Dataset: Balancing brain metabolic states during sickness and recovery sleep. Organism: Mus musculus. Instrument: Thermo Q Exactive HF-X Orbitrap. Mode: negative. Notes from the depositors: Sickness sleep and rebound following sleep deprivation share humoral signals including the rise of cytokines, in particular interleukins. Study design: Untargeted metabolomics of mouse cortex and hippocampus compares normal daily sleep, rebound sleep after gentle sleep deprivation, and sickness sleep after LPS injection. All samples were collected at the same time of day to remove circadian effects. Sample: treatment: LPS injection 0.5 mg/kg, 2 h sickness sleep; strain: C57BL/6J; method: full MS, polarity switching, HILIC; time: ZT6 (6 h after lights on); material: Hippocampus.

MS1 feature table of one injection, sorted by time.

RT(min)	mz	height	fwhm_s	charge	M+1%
17.85	78.9590	3.2e6	18	-	-
17.85	219.1753	3.1e6	12	-	-
17.85	94.9902	2.3e6	14	-	-
17.85	73.0294	2.0e6	9	-	-
17.85	89.0243	9.5e5	10	-	-
17.85	115.0399	8.8e5	98	1	8
17.85	116.9284	5.5e5	23	-	-
17.89	174.9736	5.0e5	10	-	-
17.91	94.9908	2.1e6	6	-	-
17.92	78.9589	3.2e6	7	-	-
17.92	214.9365	1.1e6	15	-	-
17.94	196.9384	2.4e6	10	-	-
17.94	84.0090	1.4e6	15	-	-
17.96	143.1075	2.9e6	6	-	-
17.96	174.9527	9.6e5	16	-	-
17.96	101.0243	5.9e5	64	-	-
17.96	87.7311	3.2e5	147	-	-
17.98	174.9635	3.0e5	8	-	-
18.00	87.0450	3.1e6	18	-	-
18.00	73.0294	1.9e6	7	-	-
18.00	176.9606	1.5e6	32	-	-
18.00	358.9063	4.9e5	138	-	-
18.02	128.0351	4.5e6	11	-	-
18.02	138.0195	3.7e6	34	-	-
18.02	219.1752	3.1e6	10	-	-
18.02	143.1075	3.0e6	21	-	-
18.02	158.9502	3.9e5	151	-	-
18.04	157.1232	3.8e6	16	-	-
18.04	78.9590	3.0e6	7	-	-
18.06	129.0920	2.4e6	37	-	-
18.06	84.0090	1.2e6	5	-	-
18.06	374.8661	6.4e5	127	-	-
18.07	91.0220	4.4e6	8	-	-
18.07	94.9902	2.4e6	39	-	-
18.09	94.9806	4.5e6	6	-	-
18.09	121.0293	4.0e6	12	-	-
18.09	116.9283	5.0e5	8	-	-
18.11	112.0515	1.8e6	23	-	-
18.11	171.1390	1.3e6	8	-	-
18.11	702.8492	6.8e5	120	-	-
18.15	128.0352	4.3e6	7	-	-
18.15	84.0090	1.5e6	7	1	6
18.17	115.0763	4.5e6	11	-	-
18.17	78.9590	3.1e6	5	-	-
18.23	174.9528	7.4e5	11	-	-
18.24	87.0451	3.1e6	15	-	-
18.24	219.1753	3.1e6	7	-	-
18.24	214.9365	1.0e6	25	-	-
18.24	174.9489	3.2e5	7	-	-
18.26	73.0294	2.2e6	16	-	-
18.26	96.9695	1.9e6	10	-	-
18.26	171.1390	1.4e6	5	-	-
18.26	134.0471	1.1e6	37	-	-
18.26	548.8540	5.0e5	129	-	-
18.26	350.9075	2.9e5	19	-	-
18.28	138.0196	3.8e6	5	-	-
18.28	143.1076	3.0e6	5	-	-
18.28	78.9590	2.9e6	15	-	-
18.28	196.9385	2.4e6	23	-	-
18.28	166.9936	1.4e6	6	-	-
18.28	216.9251	8.4e5	92	-	-
18.34	219.1752	3.2e6	10	-	-
18.34	73.0294	2.0e6	10	-	-
18.36	174.9521	9.0e5	18	-	-
18.36	94.9929	6.0e5	11	-	-
18.38	121.0294	3.7e6	11	-	-
18.38	143.1076	2.9e6	11	-	-
18.38	166.9935	1.3e6	17	1	3
18.38	171.1390	1.3e6	8	-	-
18.39	726.7936	1.3e6	112	-	-
18.39	174.9373	8.5e5	21	-	-
18.39	174.9755	8.3e5	29	-	-
18.41	112.0515	1.7e6	5	-	-
18.41	174.9740	5.8e5	5	-	-
18.45	96.9695	1.8e6	12	-	-
18.45	171.1390	1.3e6	8	-	-
18.45	89.0243	1.1e6	39	-	-
18.45	94.9929	6.0e5	5	-	-
18.49	214.9365	1.0e6	36	-	-
18.51	84.0090	1.5e6	17	-	-
18.51	93.0012	8.8e5	53	-	-
18.53	174.9521	8.4e5	21	-	-
18.56	96.9695	1.8e6	5	-	-
18.56	372.8900	7.0e5	145	-	-
18.58	121.0293	3.8e6	16	-	-
18.58	94.9902	1.9e6	5	-	-
18.58	171.1390	1.4e6	20	-	-
18.60	129.0920	2.2e6	8	-	-
18.64	138.0195	3.5e6	26	-	-
18.64	143.1075	2.9e6	12	-	-
18.66	94.9902	2.1e6	8	-	-
18.66	166.9935	1.1e6	7	1	5
18.66	94.9928	6.7e5	8	-	-
18.68	128.0351	4.0e6	8	-	-
18.68	87.0450	3.1e6	21	-	-
18.68	96.9695	1.8e6	3	-	-
18.70	157.1232	4.0e6	11	-	-
18.70	219.1752	3.2e6	16	-	-
18.70	196.9384	1.9e6	9	-	-
18.73	112.0515	1.6e6	21	-	-
18.75	143.1076	3.0e6	7	-	-
18.75	78.9590	2.9e6	14	-	-
18.75	96.9695	1.9e6	24	-	-
18.75	174.9523	8.8e5	28	-	-
18.77	128.0352	4.2e6	16	-	-
18.77	93.0345	3.9e6	58	-	-
18.77	219.1752	3.3e6	7	-	-
18.77	94.9902	2.2e6	9	-	-
18.77	196.9384	1.9e6	8	-	-
18.77	216.9251	9.5e5	46	-	-
18.77	174.9749	8.6e5	12	-	-
18.79	83.0250	4.2e5	29	-	-
18.81	138.0195	3.6e6	18	-	-
18.86	101.0606	4.2e6	21	-	-
18.86	121.0293	3.9e6	14	-	-
18.86	374.8783	1.7e6	99	-	-
18.86	84.0090	1.4e6	14	-	-
18.86	550.8300	6.0e5	123	-	-
18.88	115.0763	4.7e6	11	-	-
18.88	157.1232	3.9e6	12	-	-
18.88	219.1752	3.5e6	5	-	-
18.88	87.0450	3.3e6	29	-	-
18.88	143.1075	3.3e6	14	-	-
18.88	78.9590	3.0e6	10	-	-
18.88	73.0294	2.2e6	11	-	-
18.88	94.9909	2.1e6	7	-	-
18.88	234.9357	1.5e6	85	-	-
18.88	93.0012	7.4e5	16	-	-
18.88	550.8425	5.7e5	92	-	-
18.90	94.9805	4.3e6	7	-	-
18.98	115.0763	4.6e6	7	-	-
18.98	166.9935	1.2e6	22	-	-
18.98	94.9929	1.0e6	14	-	-
18.98	174.9377	7.9e5	9	-	-
19.00	128.0351	4.2e6	8	-	-
19.01	121.0293	3.7e6	6	-	-
19.01	196.9384	2.6e6	7	-	-
19.01	392.8767	1.6e6	129	-	-
19.01	134.0471	1.1e6	72	-	-
19.01	93.0012	8.3e5	26	-	-
19.01	109.0405	5.9e5	32	-	-
19.01	191.0196	5.1e5	155	-	-
19.01	106.0409	4.8e5	18	-	-
19.05	91.0221	4.7e6	7	-	-
19.07	94.9929	9.7e5	11	-	-
19.09	89.0244	1.1e6	8	-	-
19.11	96.9600	3.6e5	11	-	-
19.13	121.0294	3.9e6	11	-	-
19.17	128.0352	4.4e6	10	-	-
19.17	196.9385	2.8e6	18	-	-
19.17	73.0294	2.2e6	19	-	-
19.17	112.0515	1.7e6	21	-	-
19.17	394.8842	3.3e5	20	-	-
19.19	219.1753	3.4e6	11	-	-
19.20	255.2328	2.6e6	8	-	-
19.20	116.9284	2.3e6	11	-	-
19.22	101.0607	3.9e6	17	-	-
19.22	252.9339	1.3e6	21	-	-
19.22	84.0090	1.2e6	13	-	-
19.22	86.9746	9.0e5	8	-	-
19.24	93.0345	3.8e6	7	-	-
19.24	234.9233	2.9e6	21	1	1
19.24	265.1477	2.1e6	10	1	13
19.24	311.1685	8.1e5	11	1	18
19.24	325.1840	8.1e5	9	1	20
19.24	339.1996	4.1e5	9	1	20
19.24	330.9111	4.0e5	18	-	-
19.24	297.1527	2.9e5	10	1	16
19.26	235.1212	3.7e5	9	1	15
19.28	170.9968	4.2e5	32	-	-
19.30	93.0344	3.6e6	3	-	-
19.30	89.0243	1.0e6	19	-	-
19.30	129.0556	4.1e5	39	-	-
19.32	151.0399	6.1e5	29	-	-
19.34	205.1596	8.1e5	9	1	17
19.36	93.0345	4.0e6	8	-	-
19.36	138.0195	3.6e6	29	-	-
19.36	73.0294	2.3e6	11	-	-
19.36	171.1390	1.4e6	41	-	-
19.36	86.9746	6.0e5	34	-	-
19.36	105.9358	4.6e5	19	-	-
19.36	233.1908	4.1e5	8	1	14
19.38	87.0451	3.1e6	15	-	-
19.38	248.9730	1.1e6	9	-	-
19.38	172.9577	6.1e5	10	-	-
19.38	143.9154	3.4e5	15	-	-
19.39	115.0763	4.7e6	17	-	-
19.39	116.9284	3.7e6	11	-	-
19.39	194.9057	2.2e6	21	-	-
19.45	121.0293	4.0e6	7	-	-
19.45	143.1076	3.2e6	29	-	-
19.45	129.0920	2.5e6	30	-	-
19.45	76.9700	3.2e5	23	-	-
19.47	116.9284	4.4e6	15	-	-
19.47	172.9577	6.4e5	21	-	-
19.53	194.9057	2.5e6	37	-	-
19.53	112.0515	1.5e6	15	-	-
19.53	195.9057	3.9e5	46	-	-
19.55	96.9695	2.0e6	37	-	-
19.55	141.0112	4.4e5	10	-	-
